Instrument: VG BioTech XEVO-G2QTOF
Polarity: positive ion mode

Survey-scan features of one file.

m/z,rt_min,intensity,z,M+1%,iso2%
349.078,0.95,3.0e2,-,-,-
523.182,0.95,6.2e2,-,-,-
150.076,0.95,5.6e2,-,-,-
172.096,0.95,3.1e2,-,-,-
276.991,0.95,3.1e2,-,-,-
432.169,0.95,2.9e2,-,-,-
310.086,0.96,6.0e2,-,-,-
70.065,0.96,5.9e2,-,-,-
384.085,0.96,5.5e2,-,-,-
263.095,0.96,4.8e2,-,-,-
160.107,0.96,4.0e2,-,-,-
347.148,0.96,3.8e2,-,-,-
444.167,0.96,3.7e2,-,-,-
836.115,0.96,5.2e2,-,-,-
277.004,0.96,3.3e2,-,-,-
174.112,0.96,3.2e2,-,-,-
113.022,0.96,3.1e2,-,-,-
541.149,0.96,4.4e2,-,-,-
370.083,0.96,3.7e2,-,-,-
131.034,0.96,3.4e2,-,-,-
361.136,0.96,3.4e2,-,-,-
426.150,0.96,2.7e2,-,-,-
157.013,0.96,4.1e2,-,-,-
379.172,0.96,3.7e2,-,-,-
429.934,0.96,3.0e2,-,-,-
723.205,0.96,4.6e2,-,-,-
247.107,0.96,4.0e2,-,-,-
271.079,0.96,3.4e2,-,-,-
836.154,0.96,3.1e2,-,-,-
143.033,0.96,3.0e2,-,-,-
497.080,0.96,2.9e2,-,-,-
130.086,0.97,5.9e2,-,-,-
160.098,0.97,5.8e2,-,-,-
486.024,0.97,3.8e2,-,-,-
558.095,0.97,3.8e2,-,-,-
664.119,0.97,4.9e2,-,-,-
283.202,0.97,4.3e2,-,-,-
219.025,0.97,3.2e2,-,-,-
307.084,0.97,4.7e2,-,-,-
168.989,0.97,4.3e2,-,-,-
189.041,0.97,4.3e2,-,-,-
347.140,0.97,3.5e2,-,-,-
136.062,0.97,3.4e2,-,-,-
276.997,0.97,3.4e2,-,-,-
486.036,0.97,4.0e2,-,-,-
289.095,0.97,3.3e2,-,-,-
111.041,0.97,3.2e2,-,-,-
231.097,0.97,2.9e2,-,-,-
837.142,0.97,6.0e2,-,-,-
178.045,0.97,3.1e2,-,-,-
738.159,0.98,5.8e2,-,-,-
381.187,0.98,5.0e2,-,-,-
130.088,0.98,4.0e2,-,-,-
531.065,0.98,3.8e2,-,-,-
111.044,0.98,3.4e2,-,-,-
247.094,0.98,3.3e2,-,-,-
256.128,0.98,3.0e2,-,-,-
306.009,0.98,4.2e2,-,-,-
836.139,0.98,4.0e2,-,-,-
345.135,0.98,3.5e2,-,-,-
591.985,0.98,3.2e2,-,-,-
405.009,0.98,6.4e2,-,-,-
322.967,0.98,3.5e2,-,-,-
379.165,0.98,3.2e2,-,-,-
233.979,0.98,3.0e2,-,-,-
228.124,0.98,5.5e2,-,-,-
202.956,0.98,3.5e2,-,-,-
516.997,0.98,3.5e2,-,-,-
219.971,0.98,3.1e2,-,-,-
97.031,0.99,4.3e2,-,-,-
294.000,0.99,3.2e2,-,-,-
494.006,0.99,2.8e2,-,-,-
143.089,0.99,4.9e2,-,-,-
216.967,0.99,3.7e2,-,-,-
168.992,0.99,3.0e2,-,-,-
384.085,0.99,3.0e2,-,-,-
228.129,0.99,2.9e2,-,-,-
396.045,0.99,5.9e2,-,-,-
300.050,0.99,5.4e2,-,-,-
147.077,0.99,5.0e2,-,-,-
324.011,0.99,4.6e2,-,-,-
172.064,0.99,3.1e2,-,-,-
368.005,0.99,5.4e2,-,-,-
189.038,0.99,3.6e2,-,-,-
219.967,0.99,4.8e2,1,14,-
325.110,0.99,3.6e2,-,-,-
277.037,0.99,3.0e2,-,-,-
160.107,0.99,3.6e2,-,-,-
144.981,1.00,3.3e2,-,-,-
346.047,1.00,7.1e2,-,-,-
150.978,1.00,2.9e2,-,-,-
115.038,1.00,3.6e2,-,-,-
277.032,1.00,3.6e2,-,-,-
140.995,1.00,3.4e2,-,-,-
405.013,1.00,6.6e2,-,-,-
263.021,1.00,5.9e2,-,-,-
460.212,1.00,4.9e2,-,-,-
160.102,1.00,3.4e2,-,-,-
363.976,1.00,3.3e2,-,-,-
139.040,1.01,3.5e2,-,-,-
168.990,1.01,3.3e2,-,-,-
143.127,1.01,6.8e2,-,-,-
322.969,1.01,4.4e2,-,-,-
348.078,1.01,6.7e2,-,-,-
300.045,1.01,3.7e2,-,-,-
286.914,1.01,3.1e2,-,-,-
321.960,1.02,4.3e2,-,-,-
140.992,1.02,3.4e2,-,-,-
460.195,1.02,3.2e2,-,-,-
145.050,1.02,5.3e2,-,-,-
363.972,1.02,2.8e2,-,-,-
348.069,1.02,6.2e2,-,-,-
396.044,1.02,4.4e2,-,-,-
321.957,1.02,3.8e2,-,-,-
405.004,1.03,4.1e2,-,-,-
144.104,1.03,6.0e2,-,-,-
306.000,1.03,3.2e2,-,-,-
157.015,1.03,3.0e2,-,-,-
263.015,1.03,4.5e2,-,-,-
140.996,1.03,3.9e2,-,-,-
275.992,1.03,5.9e2,-,-,-
84.046,1.03,5.8e2,-,-,-
216.969,1.03,4.4e2,-,-,-
348.070,1.04,6.9e2,-,-,-
324.007,1.04,3.2e2,-,-,-
286.916,1.04,3.1e2,-,-,-
302.066,1.04,3.6e2,-,-,-
285.912,1.04,3.4e2,-,-,-
230.993,1.04,3.2e2,-,-,-
128.948,1.04,3.1e2,-,-,-
396.038,1.04,4.7e2,-,-,-
285.916,1.04,4.0e2,-,-,-
177.955,1.04,3.1e2,-,-,-
275.995,1.05,6.0e2,-,-,-
348.075,1.05,4.1e2,-,-,-
230.989,1.05,3.0e2,-,-,-
172.060,1.05,5.8e2,-,-,-
262.088,1.05,4.0e2,-,-,-
229.975,1.05,3.0e2,-,-,-
495.009,1.05,3.1e2,-,-,-
145.047,1.05,2.8e2,-,-,-
113.962,1.08,4.2e2,-,-,-
160.061,1.08,4.3e2,-,-,-
186.999,1.08,4.1e2,-,-,-
175.022,1.08,3.0e2,-,-,-
159.946,1.09,4.5e2,-,-,-
175.024,1.10,3.8e2,-,-,-
231.962,1.10,3.5e2,-,-,-
206.958,1.11,4.0e2,-,-,-
286.918,1.11,4.9e2,-,-,-
263.013,1.11,3.1e2,-,-,-
309.093,1.12,7.2e2,-,-,-
133.032,1.12,2.9e2,-,-,-
229.973,1.12,3.5e2,-,-,-
130.967,1.12,4.2e2,-,-,-
177.955,1.12,4.1e2,-,-,-
113.963,1.12,3.4e2,-,-,-
159.948,1.12,2.8e2,-,-,-
309.100,1.13,4.4e2,-,-,-
133.029,1.13,3.4e2,-,-,-
162.022,1.13,3.3e2,-,-,-
89.023,1.13,4.6e2,-,-,-
188.093,1.13,3.4e2,-,-,-
72.081,1.13,2.8e2,-,-,-
175.020,1.13,4.3e2,-,-,-
286.925,1.14,3.8e2,-,-,-
130.965,1.14,4.6e2,-,-,-
363.970,1.14,3.2e2,-,-,-
150.058,1.14,4.7e2,-,-,-
244.081,1.14,3.1e2,-,-,-
381.085,1.15,3.2e2,-,-,-
229.977,1.15,2.8e2,-,-,-
229.950,1.16,3.6e2,-,-,-
309.091,1.16,4.9e2,-,-,-
116.073,1.17,3.2e2,-,-,-
157.010,1.17,5.2e2,-,-,-
116.070,1.17,3.0e2,-,-,-
175.024,1.17,6.1e2,-,-,-
131.033,1.17,5.0e2,-,-,-
139.005,1.17,3.3e2,-,-,-
72.080,1.17,5.1e2,-,-,-
148.057,1.17,2.8e2,-,-,-
113.964,1.18,3.7e2,-,-,-
144.101,1.18,3.5e2,-,-,-
148.060,1.18,3.4e2,-,-,-
128.951,1.19,6.0e2,-,-,-
174.074,1.19,3.0e2,-,-,-
72.082,1.20,4.1e2,-,-,-
263.956,1.20,3.6e2,-,-,-
177.035,1.20,3.4e2,-,-,-
205.948,1.20,3.5e2,-,-,-
175.021,1.21,3.2e2,-,-,-
158.961,1.21,7.0e2,-,-,-
309.098,1.22,3.1e2,-,-,-
205.948,1.24,3.2e2,-,-,-
230.992,1.24,3.6e2,-,-,-
147.030,1.24,2.9e2,-,-,-
217.950,1.24,2.8e2,-,-,-
130.085,1.25,4.3e2,-,-,-
263.954,1.25,3.7e2,-,-,-
